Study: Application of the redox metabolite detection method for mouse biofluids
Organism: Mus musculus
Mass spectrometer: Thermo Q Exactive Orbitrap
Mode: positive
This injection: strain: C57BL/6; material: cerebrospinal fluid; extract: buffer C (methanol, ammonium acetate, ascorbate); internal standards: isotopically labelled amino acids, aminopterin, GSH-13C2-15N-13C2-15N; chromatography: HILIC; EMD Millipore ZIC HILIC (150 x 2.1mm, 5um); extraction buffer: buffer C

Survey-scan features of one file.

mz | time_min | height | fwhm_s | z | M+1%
150.998 | 10.52 | 9.2e4 | 18 | - | -
128.953 | 10.59 | 2.3e5 | 13 | - | -
139.018 | 10.66 | 1.2e5 | 24 | - | -
274.974 | 10.70 | 1.7e5 | 13 | - | -
74.096 | 10.74 | 3.9e6 | 9 | - | -
504.980 | 10.74 | 1.3e5 | 46 | - | -
162.998 | 10.77 | 1.1e5 | 44 | - | -
252.993 | 10.81 | 1.2e6 | 39 | 1 | 7
482.997 | 10.81 | 5.2e5 | 39 | - | -
476.979 | 10.85 | 3.5e5 | 28 | 1 | 17
461.002 | 10.85 | 2.1e5 | 24 | 1 | 24
233.149 | 10.85 | 1.2e5 | 15 | - | -
268.967 | 10.85 | 1.2e5 | 39 | - | -
114.091 | 10.88 | 4.5e5 | 22 | - | -
454.997 | 10.88 | 3.4e5 | 20 | 1 | 15
102.055 | 10.88 | 2.3e5 | 85 | - | -
706.984 | 10.88 | 1.4e5 | 33 | 1 | 22
383.013 | 10.88 | 1.2e5 | 26 | - | -
200.040 | 10.88 | 1.1e5 | 28 | - | -
165.051 | 10.88 | 8.5e4 | 31 | - | -
231.011 | 10.92 | 1.8e6 | 15 | 1 | 6
135.101 | 10.92 | 3.9e5 | 22 | - | -
246.985 | 10.92 | 2.0e5 | 26 | - | -
226.055 | 10.92 | 1.7e5 | 15 | - | -
216.018 | 10.92 | 1.1e5 | 46 | - | -
254.087 | 10.96 | 1.3e5 | 22 | - | -
181.008 | 11.03 | 8.7e5 | 48 | 1 | 5
74.096 | 11.10 | 5.2e6 | 26 | - | -
104.107 | 11.10 | 1.4e6 | 28 | 1 | 5
114.091 | 11.10 | 5.2e5 | 42 | - | -
135.101 | 11.10 | 4.1e5 | 9 | - | -
253.103 | 11.10 | 9.4e4 | 42 | - | -
139.018 | 11.14 | 1.0e5 | 15 | - | -
291.129 | 11.17 | 1.9e5 | 13 | - | -
516.426 | 11.21 | 4.0e5 | 186 | 1 | 37
544.457 | 11.21 | 3.1e5 | 146 | 1 | 37
231.097 | 11.21 | 2.0e5 | 9 | - | -
284.196 | 11.21 | 1.8e5 | 74 | 1 | 17
104.071 | 11.21 | 1.7e5 | 48 | - | -
407.269 | 11.21 | 1.6e5 | 166 | 1 | 30
